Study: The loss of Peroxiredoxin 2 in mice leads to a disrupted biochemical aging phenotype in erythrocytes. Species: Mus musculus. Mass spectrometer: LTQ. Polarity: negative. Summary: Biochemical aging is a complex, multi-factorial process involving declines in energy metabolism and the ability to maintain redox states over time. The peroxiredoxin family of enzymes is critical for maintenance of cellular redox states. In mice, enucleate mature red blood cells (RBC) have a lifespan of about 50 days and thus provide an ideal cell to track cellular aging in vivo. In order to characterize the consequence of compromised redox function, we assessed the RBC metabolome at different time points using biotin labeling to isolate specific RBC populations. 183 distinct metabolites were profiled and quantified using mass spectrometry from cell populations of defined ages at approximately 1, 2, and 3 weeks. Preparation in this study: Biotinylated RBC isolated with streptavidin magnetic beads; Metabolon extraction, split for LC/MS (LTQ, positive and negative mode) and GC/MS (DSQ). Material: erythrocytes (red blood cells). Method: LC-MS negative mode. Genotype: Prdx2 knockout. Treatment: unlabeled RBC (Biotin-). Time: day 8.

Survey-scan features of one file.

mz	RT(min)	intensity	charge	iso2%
363.4	3.24	1.5e3	-	-
361.1	3.25	2.3e3	-	-
491.8	3.25	2.2e3	1	-
434.2	3.25	2.1e3	-	-
234.2	3.25	1.7e3	-	-
197.1	3.26	5.2e3	-	-
202.3	3.26	5.3e3	-	-
330.3	3.26	3.0e3	-	-
412.6	3.26	1.6e3	-	-
443.3	3.27	1.5e3	-	-
240.1	3.28	6.9e3	-	-
301.1	3.28	2.4e3	-	-
396.0	3.28	1.9e3	-	-
394.5	3.28	1.5e3	-	-
474.4	3.28	1.4e3	-	-
328.7	3.29	2.7e3	-	-
144.3	3.29	4.6e3	-	-
228.4	3.30	5.5e3	-	-
296.4	3.30	2.0e3	-	-
612.3	3.30	1.5e3	-	-
358.9	3.30	1.5e3	-	-
329.2	3.31	3.2e3	-	-
526.2	3.31	1.6e3	-	-
398.3	3.31	1.4e3	-	-
326.6	3.32	3.0e3	-	-
735.6	3.32	2.2e3	1	-
360.9	3.32	2.2e3	-	-
439.1	3.32	1.7e3	-	-
480.3	3.32	1.5e3	-	-
280.4	3.33	3.8e3	-	-
266.7	3.33	2.4e3	-	-
272.9	3.33	1.9e3	-	-
325.2	3.33	1.6e3	-	-
259.0	3.33	1.9e3	-	-
476.0	3.33	1.5e3	-	-
450.7	3.33	1.5e3	-	-
517.9	3.33	1.4e3	-	-
307.2	3.34	2.1e3	-	-
350.9	3.34	1.9e3	-	-
417.0	3.34	1.6e3	-	-
396.4	3.34	1.6e3	-	-
208.1	3.35	7.2e3	-	-
156.1	3.35	1.9e3	-	-
428.0	3.35	1.6e3	-	-
224.2	3.35	1.4e3	-	-
252.1	3.36	7.3e3	-	-
254.3	3.36	6.1e3	-	-
386.8	3.36	1.8e3	-	-
142.2	3.36	4.5e3	-	-
440.6	3.36	2.4e3	-	-
302.1	3.36	2.2e3	-	-
344.3	3.36	1.4e3	-	-
432.7	3.37	1.4e3	-	-
586.1	3.37	1.4e3	-	-
250.8	3.38	4.9e3	-	-
333.7	3.39	2.4e3	-	-
503.4	3.39	1.8e3	-	-
287.0	3.39	1.4e3	-	-
208.2	3.39	7.5e3	-	-
779.7	3.39	1.9e3	-	-
454.8	3.39	1.8e3	-	-
417.8	3.39	1.6e3	-	-
616.8	3.39	1.5e3	-	-
451.1	3.39	1.4e3	-	-
482.6	3.39	1.4e3	-	-
313.1	3.40	8.7e3	1	-
459.9	3.40	1.5e3	-	-
313.3	3.41	6.2e3	-	-
312.5	3.41	3.1e3	-	-
416.6	3.41	2.7e3	-	-
479.9	3.41	1.8e3	-	-
338.3	3.41	1.7e3	-	-
546.8	3.41	1.6e3	-	-
232.3	3.42	1.5e3	-	-
234.2	3.42	1.4e3	-	-
432.1	3.42	7.2e3	1	26
400.0	3.42	1.5e3	-	-
435.5	3.42	1.4e3	-	-
250.5	3.43	4.4e3	-	-
240.2	3.43	3.4e3	-	-
376.9	3.43	1.4e3	-	-
309.3	3.43	1.4e3	-	-
418.3	3.44	2.3e3	-	-
549.0	3.44	1.4e3	-	-
489.0	3.44	1.4e3	-	-
378.1	3.44	1.4e3	-	-
286.3	3.45	2.6e3	-	-
500.7	3.45	1.4e3	-	-
338.6	3.45	2.7e3	-	-
400.7	3.45	2.3e3	-	-
237.1	3.45	2.0e3	-	-
264.4	3.45	1.5e3	-	-
560.8	3.45	1.4e3	-	-
154.2	3.46	4.6e3	-	-
456.2	3.46	2.8e3	-	-
823.5	3.46	2.1e3	-	-
350.6	3.47	2.7e3	-	-
414.7	3.47	1.9e3	-	-
440.0	3.47	1.7e3	-	-
416.9	3.47	1.5e3	-	-
